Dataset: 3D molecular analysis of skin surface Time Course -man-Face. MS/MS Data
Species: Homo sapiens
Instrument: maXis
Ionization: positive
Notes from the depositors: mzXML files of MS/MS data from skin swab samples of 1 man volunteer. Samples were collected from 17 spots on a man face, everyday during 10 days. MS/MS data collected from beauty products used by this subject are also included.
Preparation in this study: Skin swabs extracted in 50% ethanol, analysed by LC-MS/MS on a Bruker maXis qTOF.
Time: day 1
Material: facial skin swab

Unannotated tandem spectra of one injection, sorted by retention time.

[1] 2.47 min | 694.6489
m/z 85.050: 96
m/z 120.077: 88
m/z 159.050: 94
m/z 203.104: 131
m/z 265.918: 103
m/z 283.146: 122
m/z 335.116: 94
m/z 345.152: 90
m/z 442.164: 113
m/z 477.734: 94
m/z 573.778: 96
m/z 585.190: 111
m/z 592.792: 101
m/z 629.693: 124
m/z 669.626: 96
m/z 670.652: 90
m/z 688.653: 103
m/z 694.650: 1000

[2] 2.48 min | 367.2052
m/z 136.077: 212
m/z 146.979: 240
m/z 177.113: 253
m/z 233.160: 404
m/z 253.117: 253
m/z 261.159: 507
m/z 268.061: 384
m/z 279.148: 356
m/z 284.122: 240
m/z 326.167: 377
m/z 328.227: 404
m/z 336.660: 281
m/z 339.177: 240
m/z 344.676: 274
m/z 347.171: 363
m/z 364.708: 459
m/z 365.132: 308
m/z 365.176: 1000

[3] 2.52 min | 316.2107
m/z 95.086: 186
m/z 149.061: 208
m/z 157.138: 190
m/z 167.065: 190
m/z 187.103: 230
m/z 187.139: 217
m/z 205.103: 199
m/z 233.260: 217
m/z 235.809: 195
m/z 263.101: 195
m/z 269.190: 203
m/z 272.153: 199
m/z 278.155: 190
m/z 278.232: 195
m/z 288.899: 234
m/z 298.067: 199
m/z 306.183: 243
m/z 316.212: 1000

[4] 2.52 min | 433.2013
m/z 142.062: 121
m/z 159.067: 140
m/z 203.039: 99
m/z 221.074: 104
m/z 258.161: 148
m/z 265.176: 140
m/z 266.048: 107
m/z 277.203: 99
m/z 323.668: 137
m/z 354.189: 123
m/z 356.195: 153
m/z 385.209: 112
m/z 415.248: 118
m/z 416.882: 151
m/z 425.664: 99
m/z 430.214: 227
m/z 430.738: 126
m/z 433.205: 1000

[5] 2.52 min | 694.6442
m/z 139.084: 270
m/z 183.120: 313
m/z 207.975: 301
m/z 249.096: 276
m/z 252.978: 264
m/z 304.176: 288
m/z 353.137: 301
m/z 474.265: 405
m/z 495.231: 288
m/z 594.665: 276
m/z 615.900: 344
m/z 627.956: 374
m/z 647.269: 301
m/z 648.622: 344
m/z 662.303: 301
m/z 678.276: 417
m/z 692.616: 319
m/z 694.646: 1000

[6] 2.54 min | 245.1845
m/z 87.063: 264
m/z 105.076: 245
m/z 117.084: 296
m/z 128.982: 340
m/z 132.105: 893
m/z 144.105: 352
m/z 160.028: 277
m/z 183.066: 365
m/z 197.130: 371
m/z 198.106: 283
m/z 209.118: 258
m/z 211.127: 264
m/z 215.043: 340
m/z 223.784: 358
m/z 235.076: 258
m/z 238.131: 251
m/z 243.125: 710
m/z 245.184: 1000

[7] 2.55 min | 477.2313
m/z 166.099: 145
m/z 176.108: 184
m/z 185.072: 156
m/z 185.091: 184
m/z 192.085: 206
m/z 197.082: 163
m/z 227.100: 163
m/z 251.111: 163
m/z 265.117: 152
m/z 277.160: 163
m/z 282.093: 199
m/z 318.194: 156
m/z 361.212: 156
m/z 388.035: 174
m/z 474.294: 220
m/z 475.436: 149
m/z 475.657: 213
m/z 477.233: 1000

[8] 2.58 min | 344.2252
m/z 103.053: 305
m/z 133.083: 305
m/z 169.134: 324
m/z 185.085: 331
m/z 187.108: 298
m/z 187.144: 358
m/z 210.067: 364
m/z 212.082: 324
m/z 246.078: 351
m/z 246.143: 702
m/z 248.142: 338
m/z 291.071: 305
m/z 296.194: 351
m/z 304.048: 464
m/z 325.087: 351
m/z 326.876: 411
m/z 327.199: 1000
m/z 334.167: 298

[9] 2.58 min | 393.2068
m/z 111.096: 348
m/z 162.071: 326
m/z 174.133: 318
m/z 195.143: 318
m/z 213.165: 394
m/z 232.119: 386
m/z 237.127: 409
m/z 244.080: 394
m/z 246.058: 379
m/z 271.150: 356
m/z 281.084: 326
m/z 281.144: 356
m/z 313.177: 386
m/z 326.718: 402
m/z 368.172: 455
m/z 375.112: 348
m/z 391.654: 371
m/z 393.209: 1000

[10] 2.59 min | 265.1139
m/z 116.072: 1000
m/z 120.080: 348
m/z 127.167: 348
m/z 163.963: 141
m/z 166.081: 326
m/z 171.087: 304
m/z 190.061: 380
m/z 212.053: 402
m/z 213.127: 402
m/z 224.082: 359
m/z 226.103: 413
m/z 233.090: 554
m/z 240.088: 359
m/z 263.140: 359

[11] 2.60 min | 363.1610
m/z 110.100: 239
m/z 114.055: 235
m/z 116.034: 230
m/z 150.058: 268
m/z 166.086: 193
m/z 185.219: 207
m/z 186.112: 263
m/z 196.117: 235
m/z 215.139: 188
m/z 229.115: 207
m/z 231.117: 258
m/z 247.112: 197
m/z 302.797: 211
m/z 327.139: 258
m/z 354.114: 272
m/z 361.182: 239
m/z 361.216: 188
m/z 363.164: 1000

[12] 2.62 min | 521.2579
m/z 130.047: 206
m/z 168.088: 192
m/z 247.096: 230
m/z 253.073: 199
m/z 285.177: 160
m/z 289.156: 206
m/z 294.153: 160
m/z 427.115: 202
m/z 444.230: 199
m/z 473.109: 163
m/z 489.473: 192
m/z 498.494: 252
m/z 498.999: 184
m/z 503.292: 192
m/z 515.038: 220
m/z 518.766: 163
m/z 519.415: 170
m/z 521.259: 1000

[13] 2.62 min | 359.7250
m/z 144.186: 510
m/z 157.078: 479
m/z 158.121: 729
m/z 159.113: 458
m/z 175.106: 500
m/z 184.080: 396
m/z 199.091: 458
m/z 229.113: 875
m/z 231.171: 1000
m/z 243.146: 531
m/z 256.893: 573
m/z 261.121: 469
m/z 278.919: 406
m/z 299.164: 417
m/z 339.204: 406
m/z 342.203: 438
m/z 358.208: 458
m/z 359.724: 396

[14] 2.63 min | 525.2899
m/z 124.830: 490
m/z 205.043: 438
m/z 257.020: 417
m/z 283.164: 448
m/z 318.120: 458
m/z 350.185: 417
m/z 400.117: 438
m/z 432.127: 448
m/z 437.702: 781
m/z 450.139: 479
m/z 456.895: 490
m/z 471.150: 510
m/z 522.253: 656
m/z 522.790: 438
m/z 523.278: 844
m/z 523.450: 604
m/z 523.737: 656
m/z 525.284: 1000

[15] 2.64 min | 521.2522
m/z 133.090: 154
m/z 136.075: 134
m/z 162.074: 128
m/z 228.134: 122
m/z 245.194: 128
m/z 301.924: 128
m/z 340.197: 128
m/z 369.177: 154
m/z 373.130: 134
m/z 386.672: 134
m/z 411.721: 134
m/z 433.829: 122
m/z 483.135: 131
m/z 496.521: 198
m/z 498.510: 151
m/z 505.216: 131
m/z 512.245: 137
m/z 521.258: 1000

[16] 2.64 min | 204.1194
m/z 95.863: 459
m/z 96.117: 349
m/z 132.100: 404
m/z 142.062: 395
m/z 158.117: 1000
m/z 184.083: 257
m/z 186.116: 321
m/z 188.071: 376
m/z 202.099: 229
m/z 204.118: 404

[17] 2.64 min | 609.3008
m/z 127.093: 150
m/z 133.076: 180
m/z 141.060: 233
m/z 234.119: 154
m/z 236.047: 147
m/z 299.123: 293
m/z 312.114: 139
m/z 332.881: 150
m/z 350.163: 158
m/z 368.183: 162
m/z 390.273: 177
m/z 459.886: 177
m/z 485.689: 207
m/z 507.195: 147
m/z 518.150: 147
m/z 518.693: 150
m/z 569.234: 211
m/z 609.303: 1000

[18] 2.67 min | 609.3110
m/z 249.159: 293
m/z 334.138: 274
m/z 338.188: 256
m/z 356.113: 274
m/z 365.138: 256
m/z 487.216: 281
m/z 537.702: 384
m/z 547.512: 305
m/z 553.307: 305
m/z 571.311: 281
m/z 571.596: 342
m/z 572.434: 317
m/z 602.631: 274
m/z 605.605: 360
m/z 606.227: 274
m/z 606.718: 287
m/z 607.026: 287
m/z 609.307: 1000

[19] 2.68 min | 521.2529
m/z 99.042: 156
m/z 225.173: 144
m/z 239.090: 156
m/z 246.077: 184
m/z 303.926: 166
m/z 304.201: 150
m/z 307.137: 137
m/z 338.203: 156
m/z 374.142: 147
m/z 412.686: 144
m/z 427.135: 141
m/z 432.197: 128
m/z 447.937: 150
m/z 460.116: 178
m/z 498.483: 175
m/z 508.001: 137
m/z 518.611: 188
m/z 521.253: 1000

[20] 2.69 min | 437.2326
m/z 120.082: 796
m/z 122.068: 759
m/z 205.103: 962
m/z 210.096: 759
m/z 257.154: 1000
m/z 265.143: 740
m/z 308.150: 833
m/z 313.148: 759
m/z 338.203: 1000
m/z 366.840: 796
m/z 368.741: 759
m/z 394.175: 685
m/z 417.203: 629
m/z 418.264: 722
m/z 421.690: 962
m/z 429.232: 833
m/z 435.198: 740
m/z 435.331: 685

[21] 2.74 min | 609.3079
m/z 148.086: 151
m/z 230.016: 168
m/z 239.050: 142
m/z 249.077: 128
m/z 281.064: 145
m/z 305.146: 110
m/z 340.935: 128
m/z 350.051: 122
m/z 369.047: 113
m/z 426.243: 151
m/z 442.955: 128
m/z 542.995: 119
m/z 581.527: 168
m/z 591.365: 139
m/z 593.728: 139
m/z 607.326: 130
m/z 607.380: 128
m/z 609.314: 1000

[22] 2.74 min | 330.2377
m/z 100.077: 463
m/z 109.064: 358
m/z 111.040: 342
m/z 140.046: 504
m/z 167.003: 423
m/z 174.127: 358
m/z 199.142: 724
m/z 200.041: 358
m/z 200.135: 390
m/z 201.123: 577
m/z 219.127: 455
m/z 231.167: 439
m/z 277.104: 390
m/z 281.184: 463
m/z 285.886: 480
m/z 286.152: 447
m/z 319.044: 382
m/z 330.240: 1000

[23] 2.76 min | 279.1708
m/z 103.053: 331
m/z 104.054: 221
m/z 120.081: 494
m/z 121.085: 331
m/z 128.964: 273
m/z 132.072: 256
m/z 133.064: 279
m/z 165.907: 291
m/z 166.081: 1000
m/z 231.113: 192
m/z 232.108: 233
m/z 233.111: 198
m/z 246.136: 256
m/z 251.079: 256
m/z 259.105: 256
m/z 277.128: 285
m/z 277.179: 233
m/z 279.174: 779

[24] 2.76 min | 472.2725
m/z 177.108: 180
m/z 196.139: 152
m/z 216.112: 191
m/z 279.132: 156
m/z 283.130: 191
m/z 297.123: 176
m/z 305.173: 199
m/z 323.173: 168
m/z 330.886: 156
m/z 360.211: 156
m/z 380.194: 168
m/z 396.208: 152
m/z 448.198: 180
m/z 455.250: 1000
m/z 457.758: 242
m/z 470.240: 336
m/z 470.269: 172
m/z 472.276: 230

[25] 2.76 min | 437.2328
m/z 112.053: 92
m/z 115.916: 81
m/z 175.037: 94
m/z 176.970: 79
m/z 184.061: 78
m/z 186.078: 92
m/z 204.016: 76
m/z 219.104: 81
m/z 270.099: 97
m/z 281.177: 76
m/z 316.061: 85
m/z 351.336: 85
m/z 372.076: 110
m/z 387.944: 114
m/z 427.230: 107
m/z 430.709: 90
m/z 435.180: 79
m/z 437.235: 1000

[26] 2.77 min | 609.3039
m/z 120.082: 98
m/z 181.033: 82
m/z 249.061: 69
m/z 273.084: 72
m/z 284.117: 71
m/z 351.228: 76
m/z 413.192: 72
m/z 419.079: 105
m/z 431.242: 100
m/z 485.750: 78
m/z 560.926: 96
m/z 599.703: 101
m/z 604.558: 129
m/z 606.282: 80
m/z 606.678: 85
m/z 606.821: 72
m/z 607.738: 82
m/z 609.307: 1000

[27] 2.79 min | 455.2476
m/z 114.097: 155
m/z 144.126: 166
m/z 175.092: 208
m/z 219.133: 155
m/z 231.165: 174
m/z 233.060: 170
m/z 239.088: 1000
m/z 262.128: 181
m/z 272.130: 158
m/z 275.014: 215
m/z 298.153: 155
m/z 300.153: 170
m/z 382.203: 200
m/z 411.506: 162
m/z 413.216: 204
m/z 453.209: 479
m/z 453.298: 238
m/z 455.248: 170

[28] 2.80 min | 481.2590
m/z 102.056: 106
m/z 189.088: 149
m/z 294.163: 102
m/z 321.126: 100
m/z 335.125: 104
m/z 347.675: 110
m/z 381.748: 112
m/z 393.855: 119
m/z 415.257: 117
m/z 418.675: 108
m/z 419.213: 113
m/z 437.143: 102
m/z 467.219: 112
m/z 469.073: 108
m/z 478.226: 132
m/z 478.979: 112
m/z 479.053: 123
m/z 481.261: 1000

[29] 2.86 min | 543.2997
m/z 137.061: 509
m/z 150.865: 464
m/z 181.052: 536
m/z 189.819: 509
m/z 199.057: 482
m/z 323.131: 436
m/z 350.196: 509
m/z 376.695: 446
m/z 440.859: 482
m/z 454.155: 464
m/z 473.238: 527
m/z 486.654: 509
m/z 507.522: 491
m/z 509.263: 455
m/z 510.495: 627
m/z 536.886: 473
m/z 541.267: 536
m/z 543.297: 1000

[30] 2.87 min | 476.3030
m/z 110.071: 131
m/z 132.088: 156
m/z 133.087: 232
m/z 195.032: 123
m/z 223.150: 131
m/z 229.012: 126
m/z 240.984: 131
m/z 300.050: 128
m/z 321.684: 131
m/z 444.935: 161
m/z 456.470: 136
m/z 459.280: 1000
m/z 460.282: 325
m/z 468.247: 197
m/z 473.905: 134
m/z 474.031: 164
m/z 474.250: 128
m/z 476.306: 622

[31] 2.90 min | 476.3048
m/z 127.111: 343
m/z 165.108: 328
m/z 187.141: 418
m/z 196.045: 328
m/z 221.142: 388
m/z 235.076: 403
m/z 239.136: 373
m/z 241.160: 313
m/z 257.138: 455
m/z 262.115: 448
m/z 266.172: 433
m/z 406.716: 410
m/z 452.185: 336
m/z 455.522: 381
m/z 459.279: 1000
m/z 460.290: 530
m/z 474.022: 463
m/z 476.304: 642

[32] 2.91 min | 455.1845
m/z 121.087: 117
m/z 130.072: 124
m/z 143.976: 105
m/z 156.087: 102
m/z 184.072: 105
m/z 199.060: 151
m/z 237.125: 112
m/z 239.038: 139
m/z 239.089: 1000
m/z 240.094: 192
m/z 241.092: 122
m/z 270.181: 153
m/z 289.102: 114
m/z 399.233: 156
m/z 439.264: 114
m/z 447.811: 134
m/z 452.257: 173
m/z 455.186: 129

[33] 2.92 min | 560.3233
m/z 181.049: 69
m/z 198.973: 77
m/z 201.104: 72
m/z 243.129: 162
m/z 267.149: 71
m/z 303.115: 77
m/z 411.208: 80
m/z 446.161: 99
m/z 485.495: 92
m/z 499.092: 69
m/z 543.297: 1000
m/z 544.305: 93
m/z 545.300: 90
m/z 546.349: 74
m/z 547.298: 71
m/z 555.997: 74
m/z 556.302: 81
m/z 560.323: 567

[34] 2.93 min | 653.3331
m/z 127.081: 79
m/z 131.072: 89
m/z 241.101: 85
m/z 305.351: 85
m/z 423.085: 93
m/z 492.992: 91
m/z 536.614: 110
m/z 554.173: 83
m/z 565.300: 128
m/z 579.087: 100
m/z 607.144: 100
m/z 614.281: 93
m/z 619.323: 89
m/z 631.777: 157
m/z 633.315: 94
m/z 650.829: 83
m/z 651.336: 108
m/z 653.335: 1000

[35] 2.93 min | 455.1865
m/z 135.822: 219
m/z 136.068: 169
m/z 146.957: 228
m/z 200.140: 279
m/z 216.156: 194
m/z 239.089: 1000
m/z 240.089: 194
m/z 241.089: 232
m/z 249.111: 198
m/z 276.127: 236
m/z 283.126: 190
m/z 305.166: 203
m/z 359.210: 177
m/z 404.147: 186
m/z 420.147: 190
m/z 435.256: 190
m/z 437.211: 236
m/z 443.743: 194

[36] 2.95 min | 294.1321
m/z 95.078: 337
m/z 120.082: 259
m/z 135.085: 275
m/z 156.109: 466
m/z 166.083: 292
m/z 173.157: 253
m/z 183.104: 242
m/z 184.093: 287
m/z 185.021: 236
m/z 189.060: 236
m/z 194.162: 247
m/z 204.801: 298
m/z 219.101: 253
m/z 252.087: 275
m/z 259.233: 343
m/z 261.825: 303
m/z 292.142: 298
m/z 294.132: 1000

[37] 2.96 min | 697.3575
m/z 215.776: 128
m/z 251.069: 136
m/z 297.071: 115
m/z 299.150: 126
m/z 307.106: 183
m/z 320.068: 113
m/z 353.017: 115
m/z 506.876: 134
m/z 581.099: 147
m/z 618.337: 126
m/z 632.707: 134
m/z 654.346: 154
m/z 657.920: 144
m/z 677.876: 136
m/z 687.288: 115
m/z 694.365: 113
m/z 694.843: 115
m/z 697.364: 1000

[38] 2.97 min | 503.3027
m/z 92.124: 157
m/z 133.086: 383
m/z 152.082: 177
m/z 177.117: 360
m/z 210.159: 163
m/z 211.167: 223
m/z 221.141: 190
m/z 238.137: 163
m/z 249.011: 180
m/z 353.230: 197
m/z 376.238: 207
m/z 475.210: 197
m/z 481.504: 200
m/z 495.957: 203
m/z 500.791: 170
m/z 501.265: 293
m/z 501.469: 207
m/z 503.301: 1000

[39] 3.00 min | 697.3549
m/z 90.890: 128
m/z 155.923: 157
m/z 239.090: 112
m/z 260.083: 107
m/z 303.177: 138
m/z 308.262: 120
m/z 445.909: 107
m/z 484.001: 123
m/z 525.095: 107
m/z 566.687: 146
m/z 606.904: 117
m/z 629.348: 115
m/z 632.798: 120
m/z 633.319: 177
m/z 662.287: 120
m/z 684.734: 157
m/z 695.336: 136
m/z 697.357: 1000

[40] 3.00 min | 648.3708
m/z 134.086: 180
m/z 153.085: 213
m/z 309.181: 197
m/z 315.145: 180
m/z 339.152: 193
m/z 389.094: 246
m/z 562.979: 266
m/z 572.225: 234
m/z 574.436: 266
m/z 617.759: 262
m/z 619.922: 266
m/z 631.364: 418
m/z 632.350: 184
m/z 637.618: 242
m/z 645.283: 213
m/z 645.402: 197
m/z 646.302: 229
m/z 648.380: 1000

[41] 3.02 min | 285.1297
m/z 96.969: 285
m/z 139.075: 208
m/z 159.052: 232
m/z 179.113: 251
m/z 192.215: 217
m/z 214.052: 198
m/z 215.066: 237
m/z 227.122: 251
m/z 233.069: 198
m/z 243.231: 193
m/z 247.164: 237
m/z 249.074: 285
m/z 251.132: 208
m/z 260.921: 295
m/z 267.138: 217
m/z 277.111: 232
m/z 283.108: 222
m/z 285.130: 1000

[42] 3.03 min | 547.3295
m/z 133.084: 612
m/z 177.109: 1000
m/z 218.107: 291
m/z 227.125: 297
m/z 305.159: 303
m/z 309.195: 406
m/z 325.690: 327
m/z 377.007: 297
m/z 451.968: 345
m/z 459.292: 297
m/z 496.751: 364
m/z 531.334: 297
m/z 540.581: 309
m/z 544.057: 352
m/z 545.287: 485
m/z 545.488: 364
m/z 545.790: 345
m/z 547.334: 879

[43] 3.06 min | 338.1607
m/z 121.087: 32
m/z 127.072: 31
m/z 131.071: 36
m/z 143.113: 34
m/z 205.100: 28
m/z 208.992: 30
m/z 209.110: 34
m/z 242.041: 35
m/z 258.014: 37
m/z 267.082: 33
m/z 291.129: 35
m/z 292.091: 33
m/z 296.084: 31
m/z 301.157: 29
m/z 308.164: 29
m/z 335.652: 31
m/z 336.164: 31
m/z 338.161: 1000

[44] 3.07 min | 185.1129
m/z 109.098: 177
m/z 114.951: 81
m/z 123.986: 191
m/z 125.987: 230
m/z 128.014: 201
m/z 130.970: 273
m/z 139.079: 292
m/z 141.953: 148
m/z 142.996: 96
m/z 143.959: 211
m/z 145.007: 211
m/z 145.106: 397
m/z 163.109: 239
m/z 164.114: 177
m/z 167.106: 139
m/z 183.090: 215
m/z 185.115: 1000

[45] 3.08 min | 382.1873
m/z 121.080: 109
m/z 144.071: 144
m/z 196.095: 149
m/z 208.098: 139
m/z 225.167: 125
m/z 235.158: 117
m/z 249.129: 229
m/z 263.167: 131
m/z 269.899: 131
m/z 309.136: 117
m/z 311.099: 120
m/z 331.212: 115
m/z 340.150: 112
m/z 347.898: 136
m/z 362.231: 115
m/z 371.203: 141
m/z 379.679: 141
m/z 382.189: 1000

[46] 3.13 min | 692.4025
m/z 121.067: 100
m/z 124.031: 98
m/z 133.090: 120
m/z 134.090: 106
m/z 163.078: 100
m/z 171.066: 96
m/z 187.117: 116
m/z 227.110: 102
m/z 242.109: 106
m/z 368.202: 100
m/z 382.772: 98
m/z 464.035: 131
m/z 580.635: 116
m/z 590.557: 98
m/z 650.225: 100
m/z 675.364: 287
m/z 676.381: 223
m/z 692.406: 1000

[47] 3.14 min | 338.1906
m/z 98.092: 505
m/z 99.040: 515
m/z 122.063: 594
m/z 130.060: 416
m/z 166.094: 584
m/z 175.105: 594
m/z 199.099: 436
m/z 220.125: 505
m/z 221.136: 446
m/z 261.136: 426
m/z 281.127: 436
m/z 295.154: 465
m/z 298.180: 465
m/z 307.176: 436
m/z 315.166: 436
m/z 329.194: 1000
m/z 329.668: 446
m/z 331.173: 604

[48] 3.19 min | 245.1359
m/z 87.999: 333
m/z 125.095: 397
m/z 132.901: 413
m/z 145.119: 349
m/z 171.101: 1000
m/z 172.100: 317
m/z 189.115: 357
m/z 195.067: 341
m/z 198.062: 317
m/z 209.145: 325
m/z 214.087: 516
m/z 217.091: 389
m/z 222.010: 397
m/z 227.068: 333
m/z 227.125: 587
m/z 228.137: 444
m/z 243.076: 436
m/z 243.110: 325

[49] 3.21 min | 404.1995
m/z 114.087: 71
m/z 173.086: 74
m/z 177.116: 64
m/z 211.075: 74
m/z 217.088: 78
m/z 227.161: 62
m/z 230.100: 68
m/z 230.116: 67
m/z 252.127: 93
m/z 272.157: 69
m/z 276.157: 131
m/z 349.180: 110
m/z 387.032: 64
m/z 393.728: 76
m/z 394.210: 76
m/z 401.188: 81
m/z 401.696: 85
m/z 404.202: 1000

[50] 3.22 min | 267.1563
m/z 134.984: 100
m/z 165.092: 93
m/z 185.148: 95
m/z 191.113: 100
m/z 203.059: 87
m/z 204.075: 87
m/z 205.087: 106
m/z 205.109: 78
m/z 205.831: 78
m/z 206.053: 100
m/z 207.106: 85
m/z 225.027: 109
m/z 231.140: 78
m/z 245.802: 95
m/z 248.164: 91
m/z 265.140: 113
m/z 265.166: 104
m/z 267.160: 1000

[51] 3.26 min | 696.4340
m/z 309.188: 284
m/z 378.818: 372
m/z 440.015: 297
m/z 456.320: 284
m/z 480.745: 297
m/z 481.106: 351
m/z 618.635: 331
m/z 645.559: 331
m/z 668.052: 358
m/z 668.376: 378
m/z 679.398: 676
m/z 688.876: 277
m/z 689.116: 351
m/z 691.705: 351
m/z 693.009: 324
m/z 694.004: 291
m/z 694.104: 297
m/z 696.434: 1000

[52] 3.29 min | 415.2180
m/z 133.088: 527
m/z 208.052: 516
m/z 243.135: 725
m/z 250.782: 560
m/z 274.147: 582
m/z 283.187: 593
m/z 302.206: 516
m/z 339.126: 582
m/z 349.182: 1000
m/z 369.743: 604
m/z 371.697: 582
m/z 376.270: 571
m/z 382.183: 571
m/z 390.170: 780
m/z 392.186: 725
m/z 395.951: 648
m/z 412.191: 648
m/z 413.196: 571

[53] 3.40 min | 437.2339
m/z 133.088: 430
m/z 201.186: 345
m/z 207.120: 406
m/z 221.141: 485
m/z 230.117: 521
m/z 231.116: 358
m/z 233.154: 382
m/z 252.125: 509
m/z 263.151: 370
m/z 303.143: 333
m/z 347.168: 339
m/z 393.222: 442
m/z 415.720: 430
m/z 419.227: 600
m/z 426.747: 339
m/z 434.174: 339
m/z 435.210: 594
m/z 437.240: 1000

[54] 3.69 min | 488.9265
m/z 132.895: 94
m/z 201.073: 89
m/z 243.123: 99
m/z 247.108: 109
m/z 261.130: 160
m/z 281.121: 92
m/z 308.146: 92
m/z 349.094: 101
m/z 349.182: 95
m/z 371.221: 89
m/z 393.212: 162
m/z 404.708: 89
m/z 459.281: 124
m/z 481.255: 121
m/z 485.289: 90
m/z 486.924: 97
m/z 487.259: 107
m/z 488.922: 1000

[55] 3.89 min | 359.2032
m/z 144.086: 167
m/z 145.108: 196
m/z 163.073: 155
m/z 167.080: 163
m/z 234.070: 127
m/z 243.142: 131
m/z 257.135: 171
m/z 262.818: 143
m/z 279.072: 220
m/z 281.104: 171
m/z 287.146: 171
m/z 300.091: 171
m/z 305.188: 139
m/z 321.166: 184
m/z 322.180: 147
m/z 323.217: 167
m/z 357.192: 151
m/z 359.205: 1000

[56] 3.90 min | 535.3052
m/z 99.048: 152
m/z 135.078: 152
m/z 137.054: 135
m/z 254.125: 106
m/z 301.091: 103
m/z 314.111: 115
m/z 314.135: 103
m/z 322.265: 125
m/z 350.177: 111
m/z 372.718: 113
m/z 380.994: 135
m/z 431.354: 125
m/z 455.007: 118
m/z 473.268: 125
m/z 494.279: 130
m/z 533.262: 108
m/z 533.616: 101
m/z 535.307: 1000

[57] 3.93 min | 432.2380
m/z 123.077: 284
m/z 151.068: 304
m/z 155.121: 358
m/z 160.126: 385
m/z 167.067: 297
m/z 193.049: 277
m/z 213.092: 291
m/z 251.142: 331
m/z 271.084: 297
m/z 293.213: 595
m/z 311.246: 297
m/z 371.881: 304
m/z 381.694: 385
m/z 414.234: 297
m/z 415.241: 318
m/z 429.240: 324
m/z 429.380: 291
m/z 432.240: 1000

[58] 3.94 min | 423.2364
m/z 247.161: 381
m/z 252.070: 571
m/z 279.162: 448
m/z 285.075: 571
m/z 285.190: 467
m/z 311.179: 362
m/z 324.047: 381
m/z 337.910: 409
m/z 340.186: 495
m/z 355.107: 409
m/z 383.843: 324
m/z 387.145: 352
m/z 406.194: 333
m/z 421.230: 400
m/z 421.258: 352
m/z 421.294: 390
m/z 421.335: 362
m/z 423.231: 1000

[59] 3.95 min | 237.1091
m/z 95.109: 291
m/z 132.956: 321
m/z 154.168: 85
m/z 165.207: 436
m/z 170.902: 279
m/z 179.108: 212
m/z 201.047: 273
m/z 204.058: 255
m/z 214.090: 345
m/z 217.960: 170
m/z 227.119: 182
m/z 228.118: 321
m/z 231.080: 206
m/z 232.092: 230
m/z 235.116: 260
m/z 235.125: 151
m/z 235.198: 224
m/z 237.109: 1000

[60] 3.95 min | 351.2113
m/z 108.013: 129
m/z 116.025: 93
m/z 129.068: 106
m/z 183.150: 80
m/z 185.856: 63
m/z 207.106: 66
m/z 254.169: 72
m/z 258.288: 63
m/z 280.134: 61
m/z 309.675: 80
m/z 310.239: 80
m/z 312.103: 66
m/z 327.074: 70
m/z 328.180: 97
m/z 335.190: 87
m/z 349.169: 127
m/z 349.195: 87
m/z 351.214: 1000
